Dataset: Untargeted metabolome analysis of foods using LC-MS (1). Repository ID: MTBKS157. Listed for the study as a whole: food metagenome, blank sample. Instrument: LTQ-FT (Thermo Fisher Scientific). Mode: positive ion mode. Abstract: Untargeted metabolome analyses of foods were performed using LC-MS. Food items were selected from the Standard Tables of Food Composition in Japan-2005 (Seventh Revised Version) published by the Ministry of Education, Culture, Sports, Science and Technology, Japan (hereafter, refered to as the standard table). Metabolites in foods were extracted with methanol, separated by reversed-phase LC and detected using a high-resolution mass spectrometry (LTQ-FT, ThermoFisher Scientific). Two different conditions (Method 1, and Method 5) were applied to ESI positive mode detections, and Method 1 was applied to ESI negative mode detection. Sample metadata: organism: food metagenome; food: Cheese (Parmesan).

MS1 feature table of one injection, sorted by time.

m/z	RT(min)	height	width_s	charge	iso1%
964.305	48.40	3.5e5	11	-	-
642.728	48.40	3.5e5	11	-	-
517.343	48.40	2.8e5	32	-	-
890.326	48.43	1.5e6	17	-	-
780.678	48.43	1.2e6	14	-	-
890.404	48.43	1.1e6	18	-	-
1158.522	48.43	9.7e5	30	-	-
889.929	48.43	9.0e5	9	-	-
964.140	48.43	7.4e5	11	-	-
1040.568	48.43	7.2e5	12	-	-
1157.061	48.43	6.8e5	14	-	-
394.593	48.43	6.5e5	48	-	-
826.443	48.43	6.4e5	19	-	-
834.455	48.43	6.2e5	14	-	-
1156.457	48.43	6.1e5	17	-	-
642.617	48.43	4.9e5	15	-	-
642.672	48.43	3.9e5	15	-	-
1052.150	48.43	2.9e5	14	3	264
1156.219	48.46	1.1e6	19	-	-
613.799	48.46	8.8e5	17	-	-
1039.832	48.46	7.3e5	6	-	-
1207.289	48.46	7.0e5	17	-	-
1073.257	48.46	7.0e5	14	-	-
1169.927	48.46	6.2e5	6	-	-
1284.575	48.46	6.1e5	17	-	-
1206.911	48.46	5.7e5	14	2	129
1062.114	48.46	5.3e5	17	-	-
1168.726	48.46	4.7e5	12	-	-
1010.532	48.46	4.4e5	20	-	-
1144.117	48.46	4.1e5	19	-	-
1169.829	48.46	4.0e5	11	-	-
1073.478	48.46	3.6e5	14	-	-
642.450	48.46	3.5e5	8	-	-
578.358	48.46	3.3e5	17	-	-
1293.698	48.46	2.9e5	11	-	-
1062.747	48.46	2.7e5	14	-	-
1446.646	48.48	1.5e6	15	-	-
889.786	48.48	1.2e6	8	-	-
826.514	48.48	1.1e6	15	-	-
826.580	48.48	1.0e6	9	-	-
826.800	48.48	8.0e5	15	-	-
561.194	48.48	7.9e5	42	-	-
963.767	48.48	7.4e5	18	1	82
826.659	48.48	7.2e5	23	-	-
965.601	48.48	7.0e5	14	-	-
1207.539	48.48	6.7e5	17	-	-
1379.758	48.48	5.9e5	11	-	-
889.708	48.48	5.4e5	15	-	-
1284.587	48.48	5.3e5	11	-	-
1168.323	48.48	4.8e5	11	-	-
722.881	48.48	4.8e5	15	-	-
642.561	48.48	4.4e5	12	-	-
722.944	48.48	4.2e5	17	-	-
723.007	48.48	4.0e5	12	-	-
1063.755	48.48	3.6e5	14	-	-
385.622	48.48	2.9e5	9	-	-
826.588	48.51	1.4e6	12	-	-
1156.858	48.51	1.0e6	20	-	-
1156.557	48.51	9.9e5	14	-	-
690.511	48.51	8.2e5	15	-	-
613.789	48.51	7.8e5	24	-	-
1207.662	48.51	7.7e5	9	-	-
1360.671	48.51	7.3e5	17	-	-
1051.510	48.51	7.3e5	22	-	-
789.150	48.51	7.1e5	24	-	-
1445.022	48.51	7.1e5	20	-	-
890.480	48.51	6.4e5	17	-	-
1062.200	48.51	6.3e5	8	-	-
1217.703	48.51	4.8e5	14	-	-
965.932	48.51	4.7e5	26	-	-
394.588	48.51	4.4e5	9	-	-
966.030	48.51	4.3e5	15	-	-
428.397	48.51	3.3e5	6	-	-
385.589	48.51	3.1e5	9	-	-
1483.673	48.51	2.9e5	14	-	-
578.308	48.51	2.7e5	6	-	-
722.819	48.53	4.2e5	18	-	-
962.601	48.53	3.2e5	12	-	-
350.595	48.53	2.7e5	7	-	-
1073.145	48.55	6.5e5	14	-	-
826.731	48.55	6.0e5	12	-	-
1053.477	48.55	5.3e5	14	-	-
1051.988	48.55	4.9e5	12	-	-
722.756	48.55	4.0e5	14	-	-
1062.569	48.55	3.9e5	17	-	-
1016.030	48.55	3.1e5	12	-	-
889.865	48.58	1.1e6	14	-	-
1051.200	48.58	6.0e5	22	-	-
965.436	48.58	5.5e5	5	-	-
1286.357	48.58	5.3e5	12	-	-
1062.297	48.58	5.3e5	14	-	-
1380.980	48.58	4.2e5	18	-	-
771.748	48.58	3.9e5	9	-	-
1164.123	48.58	3.9e5	18	-	-
1196.786	48.61	1.3e6	15	-	-
672.413	48.61	5.1e5	11	-	-
552.416	48.61	4.9e5	25	-	-
424.937	48.61	4.0e5	34	-	-
1366.608	48.61	3.7e5	18	-	-
1287.468	48.61	2.7e5	12	-	-
